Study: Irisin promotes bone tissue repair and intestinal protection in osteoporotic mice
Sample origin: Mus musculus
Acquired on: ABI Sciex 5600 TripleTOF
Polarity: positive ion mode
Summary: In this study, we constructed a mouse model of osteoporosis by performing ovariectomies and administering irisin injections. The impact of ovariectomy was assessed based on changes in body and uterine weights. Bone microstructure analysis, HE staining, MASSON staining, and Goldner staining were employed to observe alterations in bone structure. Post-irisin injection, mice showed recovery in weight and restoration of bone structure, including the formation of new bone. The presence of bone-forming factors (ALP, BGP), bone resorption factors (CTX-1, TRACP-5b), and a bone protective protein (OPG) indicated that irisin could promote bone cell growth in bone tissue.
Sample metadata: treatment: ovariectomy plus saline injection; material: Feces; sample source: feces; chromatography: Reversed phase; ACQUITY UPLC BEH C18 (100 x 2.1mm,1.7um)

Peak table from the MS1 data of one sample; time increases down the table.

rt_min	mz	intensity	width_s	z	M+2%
0.66	309.9750	6.9e6	7	-	-
0.66	92.5228	6.7e6	8	-	-
0.66	94.5441	6.0e6	7	-	-
0.66	169.0462	5.4e6	9	1	-
0.66	286.9590	5.1e6	7	-	-
0.66	245.9951	5.1e6	7	-	-
0.66	398.9063	4.7e6	5	-	-
0.66	75.0330	4.3e6	7	-	-
0.66	270.9457	4.2e6	8	-	-
0.66	353.9474	3.9e6	8	1	38
0.66	184.9603	3.7e6	7	-	-
0.66	208.0822	3.6e6	9	-	-
0.66	91.0250	3.5e6	6	-	-
0.66	312.9206	3.5e6	6	-	-
0.66	102.0554	3.3e6	6	-	-
0.66	269.9490	3.2e6	8	-	-
0.66	274.1402	3.0e6	9	-	-
0.66	102.5360	2.9e6	9	-	-
0.66	234.9616	2.8e6	8	-	-
0.66	98.0530	2.8e6	5	-	-
0.66	330.9314	2.7e6	4	-	-
0.66	165.0512	2.6e6	10	-	-
0.66	103.5483	2.1e6	7	-	-
0.66	413.2134	2.1e6	5	-	-
0.66	92.0433	2.1e6	5	-	-
0.66	470.2712	2.1e6	5	-	-
0.66	288.9562	2.0e6	7	-	-
0.66	439.9327	1.7e6	6	-	-
0.66	153.0605	1.7e6	6	-	-
0.66	114.0404	1.7e6	7	-	-
0.66	440.9193	1.6e6	3	-	-
0.66	397.9580	1.6e6	5	-	-
0.66	271.9468	1.5e6	3	-	-
0.66	122.5736	1.5e6	3	-	-
0.66	469.9155	1.5e6	7	-	-
0.66	131.5210	1.5e6	5	-	-
0.66	396.9616	1.5e6	5	-	-
0.66	119.5147	1.4e6	7	-	-
0.66	98.5364	1.4e6	6	-	-
0.66	78.0376	1.4e6	5	-	-
0.66	106.0560	1.3e6	4	-	-
0.66	242.9511	1.3e6	8	-	-
0.66	217.6290	1.2e6	9	-	-
0.66	414.8839	1.2e6	4	-	-
0.66	496.9092	1.2e6	5	1	98
0.66	231.1082	1.1e6	8	-	-
0.66	106.0381	1.1e6	4	-	-
0.66	185.0664	1.1e6	9	-	-
0.66	92.5420	1.1e6	5	-	-
0.66	95.5428	1.1e6	7	-	-
0.66	442.8792	1.1e6	3	-	-
0.66	369.9247	1.1e6	3	-	-
0.66	314.9539	1.0e6	4	-	-
0.66	114.9879	1.0e6	5	-	-
0.66	372.9439	9.9e5	7	-	-
0.66	138.9729	9.7e5	5	-	-
0.66	112.0322	9.4e5	5	-	-
0.66	138.0402	9.2e5	5	-	-
0.68	237.1449	8.5e6	9	1	-
0.68	79.0185	7.6e6	5	-	-
0.68	129.1388	6.9e6	7	-	-
0.68	95.5460	6.0e6	8	-	-
0.68	119.0143	5.9e6	8	-	-
0.68	140.5261	4.9e6	8	-	-
0.68	227.9846	4.1e6	7	-	-
0.68	93.0393	3.4e6	7	-	-
0.68	142.0352	3.4e6	9	-	-
0.68	255.9448	2.8e6	8	-	-
0.68	129.0150	2.7e6	8	-	-
0.68	117.9978	2.2e6	8	-	-
0.68	243.9602	2.2e6	6	-	-
0.68	117.0663	1.6e6	7	-	-
0.68	131.0763	1.6e6	7	-	-
0.68	328.8983	1.5e6	5	-	-
0.68	117.0607	1.5e6	5	-	-
0.68	99.0511	1.5e6	5	-	-
0.68	195.9946	1.3e6	6	-	-
0.68	97.5341	1.3e6	5	-	-
0.68	399.1979	1.3e6	7	-	-
0.68	123.5675	1.3e6	4	-	-
0.68	150.0477	1.3e6	9	-	-
0.68	354.9337	1.2e6	7	-	-
0.68	285.9270	1.2e6	5	-	-
0.68	512.8865	1.2e6	5	-	-
0.68	286.9234	1.1e6	8	-	-
0.68	316.1877	1.1e6	6	-	-
0.68	97.0014	1.0e6	7	-	-
0.68	339.9673	9.9e5	8	-	-
0.68	255.0623	9.3e5	5	-	-
0.69	309.1660	5.4e6	6	-	-
0.69	129.9793	4.2e6	9	-	-
0.69	214.9180	3.9e6	8	-	-
0.69	128.5197	3.4e6	7	-	-
0.69	112.1124	2.9e6	7	-	-
0.69	221.1498	2.8e6	9	-	-
0.69	112.0595	2.4e6	8	-	-
0.69	139.0181	2.2e6	8	-	-
0.69	111.5611	2.1e6	7	-	-
0.69	237.0210	2.1e6	7	-	-
0.69	112.9788	1.8e6	9	-	-
0.69	160.1812	1.5e6	7	-	-
0.69	278.2080	1.4e6	9	-	-
0.69	156.0508	1.1e6	7	-	-
0.69	99.1358	9.4e5	7	-	-
0.69	105.5173	8.7e5	3	-	-
0.70	136.0082	6.8e6	6	-	-
0.70	151.0423	4.4e6	4	-	-
0.70	147.5162	3.8e6	8	-	-
0.70	130.5221	3.7e6	7	-	-
0.70	125.5301	3.6e6	8	-	-
0.70	110.0137	3.3e6	3	-	-
0.70	138.5109	2.7e6	8	-	-
0.70	133.0974	2.0e6	9	-	-
0.70	108.9627	2.0e6	7	-	-
0.70	214.0050	1.8e6	7	-	-
0.70	94.0491	1.8e6	3	-	-
0.70	233.1501	1.5e6	7	-	-
0.70	128.0019	1.4e6	4	-	-
0.70	90.5234	1.3e6	9	-	-
0.70	128.0132	1.2e6	7	-	-
0.70	115.0118	1.2e6	8	-	-
0.70	182.0666	1.2e6	3	-	-
0.70	125.0763	1.2e6	6	-	-
0.70	256.0157	1.1e6	7	-	-
0.70	193.0899	1.1e6	7	-	-
0.70	171.0060	1.1e6	9	-	-
0.70	232.9285	1.1e6	6	-	-
0.70	107.0401	1.0e6	11	-	-
0.70	90.5292	1.0e6	11	-	-
0.70	172.0458	1.0e6	9	-	-
0.70	98.0348	1.0e6	11	-	-
0.70	171.0437	9.6e5	7	-	-
0.71	127.0030	6.1e6	9	-	-
0.71	114.0221	3.7e6	7	-	-
0.71	168.0771	3.6e6	10	-	-
0.71	123.0459	2.3e6	7	-	-
0.71	116.5249	2.2e6	7	-	-
0.71	120.0131	2.0e6	9	-	-
0.71	94.0424	1.8e6	9	-	-
0.71	115.4951	1.3e6	7	-	-
0.71	89.1079	1.1e6	7	-	-
0.72	231.9714	7.8e6	3	1	61
0.72	229.9383	6.1e6	4	-	-
0.72	112.0873	5.3e6	8	-	-
0.72	231.9356	2.8e6	4	-	-
0.72	247.9489	2.6e6	4	-	-
0.72	213.9606	2.4e6	3	-	-
0.72	99.9804	2.4e6	3	-	-
0.72	159.0173	2.0e6	3	-	-
0.72	105.0170	1.9e6	7	-	-
0.72	299.9465	1.6e6	3	-	-
0.72	138.1028	1.4e6	8	-	-
0.72	119.9880	1.4e6	3	-	-
0.72	151.0449	1.4e6	10	-	-
0.72	249.9459	1.2e6	3	-	-
0.72	292.2236	9.2e5	9	-	-
0.72	123.0467	8.8e5	5	-	-
0.73	317.0211	8.7e6	5	1	24
0.73	156.0770	6.3e6	19	-	-
0.73	358.0478	3.8e6	6	1	26
0.73	335.0316	3.6e6	5	-	-
0.73	117.9908	3.0e6	3	-	-
0.73	270.9648	2.5e6	3	-	-
0.73	218.1869	2.1e6	9	-	-
0.73	302.9987	1.7e6	5	-	-
0.73	332.9987	1.7e6	5	-	-
0.73	182.0335	1.5e6	3	-	-
0.73	272.9622	1.2e6	3	-	-
0.73	337.0288	1.0e6	5	-	-
0.73	239.0178	9.8e5	10	-	-
0.73	258.9198	9.3e5	3	-	-
0.74	115.5262	9.3e6	5	-	-
0.74	189.0183	7.1e6	6	1	-
0.74	204.9960	1.8e6	5	-	-
0.74	174.1606	1.2e6	3	-	-
0.74	245.2342	1.2e6	7	-	-
0.74	302.1716	9.9e5	7	-	-
0.74	174.1354	8.8e5	7	-	-
0.75	350.2293	5.2e6	4	-	-
0.75	171.1495	3.6e6	4	-	-
0.75	318.2031	2.4e6	4	-	-
0.75	235.1657	1.8e6	7	-	-
0.75	320.2187	1.4e6	3	-	-
0.75	156.5246	1.3e6	5	-	-
0.75	230.0451	1.3e6	5	-	-
0.75	250.9505	1.1e6	3	-	-
0.75	164.5135	1.1e6	3	-	-
0.75	116.0265	9.1e5	5	-	-
0.75	145.1703	9.0e5	5	-	-
0.76	144.0480	7.5e6	5	-	-
0.76	112.8962	3.8e6	3	-	-
0.76	122.9249	3.7e6	3	-	-
0.76	266.1606	2.8e6	4	-	-
0.76	242.1869	2.4e6	3	-	-
0.76	177.0381	2.1e6	5	-	-
0.76	319.1508	1.9e6	11	-	-
0.76	200.1762	1.5e6	3	-	-
0.76	290.2080	1.5e6	3	-	-
0.76	202.0690	1.2e6	3	-	-
0.76	121.0122	9.7e5	4	-	-
